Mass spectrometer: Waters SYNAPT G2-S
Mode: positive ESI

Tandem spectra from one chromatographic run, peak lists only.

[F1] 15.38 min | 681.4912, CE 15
501.174/1000
302.960/851
429.093/816
341.020/756
355.068/659
341.012/559
177.113/475
437.203/467
221.086/464
133.086/430
281.048/427
324.988/408
207.031/341
252.987/341
502.185/337
425.327/334
503.198/297
349.407/290
266.991/278
131.110/274
411.317/274
342.012/258

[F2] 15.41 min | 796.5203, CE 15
796.521/1000
737.447/676
184.074/416
738.451/296
739.452/99
736.439/91
613.458/56
575.500/47
162.956/32
185.075/31
125.000/30
576.508/20
613.481/20
740.457/17
614.461/17
735.430/17
740.442/13
614.478/11
198.089/9
794.516/8
612.446/7
654.557/7

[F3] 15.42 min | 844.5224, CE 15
844.521/1000
785.449/622
786.454/354
184.073/265
778.538/145
778.523/122
595.466/115
787.467/108
661.468/104
787.448/96
779.534/80
788.458/53
719.453/48
662.480/47
661.452/44
662.461/38
720.464/32
596.468/30
780.548/28
663.473/25
146.982/24
661.495/24

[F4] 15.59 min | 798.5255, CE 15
798.527/1000
738.453/824
184.074/641
739.456/562
619.465/467
743.459/271
739.438/183
740.455/178
737.451/128
619.479/114
796.533/55
597.481/45
576.500/43
796.513/43
614.463/37
124.999/34
737.433/34
185.075/34
740.474/33
614.480/33
485.196/33
741.464/30

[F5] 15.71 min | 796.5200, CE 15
796.520/1000
737.440/350
737.457/280
738.452/261
184.074/89
736.437/75
613.463/56
739.458/56
575.503/44
739.437/44
613.484/38
162.958/31
740.448/26
614.472/20
739.474/17
740.468/17
614.487/15
794.504/9
576.511/9
478.325/8
734.685/8
332.205/7

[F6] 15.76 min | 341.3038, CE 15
341.301/1000
118.922/896
136.932/825
316.995/675
134.971/378
163.060/369
151.005/366
215.187/355
225.894/351
251.816/342
295.086/337
205.083/324
105.067/319
140.922/315
303.121/311
165.057/288
204.996/283
132.906/265
151.055/256
243.273/252
194.855/239
204.936/234

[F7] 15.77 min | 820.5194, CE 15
820.522/1000
761.450/629
184.074/295
763.463/245
762.459/168
762.444/99
761.427/92
752.507/78
760.444/72
764.454/56
760.426/53
637.484/52
755.550/51
763.491/48
384.169/48
764.470/46
754.530/45
750.438/45
569.450/45
599.508/44
754.518/39
502.331/39

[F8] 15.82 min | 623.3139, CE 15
283.018/1000
623.311/588
341.300/493
443.251/302
341.307/276
527.390/204
261.129/192
261.122/163
525.369/160
265.010/155
342.308/144
527.381/130
284.022/112
526.378/88
388.989/85
605.295/70
131.085/65
262.132/64
146.108/62
461.253/59
203.057/57
363.290/57

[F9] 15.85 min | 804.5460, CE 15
804.548/1000
184.073/945
621.487/396
621.475/321
622.485/286
620.469/249
146.983/197
745.465/195
747.477/165
745.480/157
125.000/131
623.491/123
746.490/111
744.462/110
746.474/103
745.490/90
623.508/89
624.507/63
599.498/58
600.505/52
779.540/46
788.998/46

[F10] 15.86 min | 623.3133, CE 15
623.313/1000
283.019/923
341.304/876
261.128/267
525.368/262
443.249/230
527.385/205
265.007/187
342.305/123
609.967/119
461.269/93
578.621/80
444.250/62
528.370/61
142.087/61
519.153/61
524.351/61
262.122/60
439.492/59
203.050/58
412.833/58
284.025/57

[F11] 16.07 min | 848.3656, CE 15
120.080/1000
839.947/999
129.103/834
136.075/732
839.308/691
824.618/426
110.072/399
830.583/398
788.572/379
807.470/358
751.259/330
764.631/324
783.192/322
798.781/317
703.141/309
781.298/308
810.388/306
159.092/301
840.279/297
837.025/293
734.854/292
769.642/290

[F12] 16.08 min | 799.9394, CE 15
110.072/1000
129.104/900
120.082/712
136.076/561
568.960/327
759.763/320
765.668/314
794.164/308
719.636/292
756.392/275
159.093/275
791.318/250
727.046/249
725.030/237
743.583/228
657.324/226
780.663/219
739.879/214
740.196/214
448.201/197
785.108/194
749.398/193
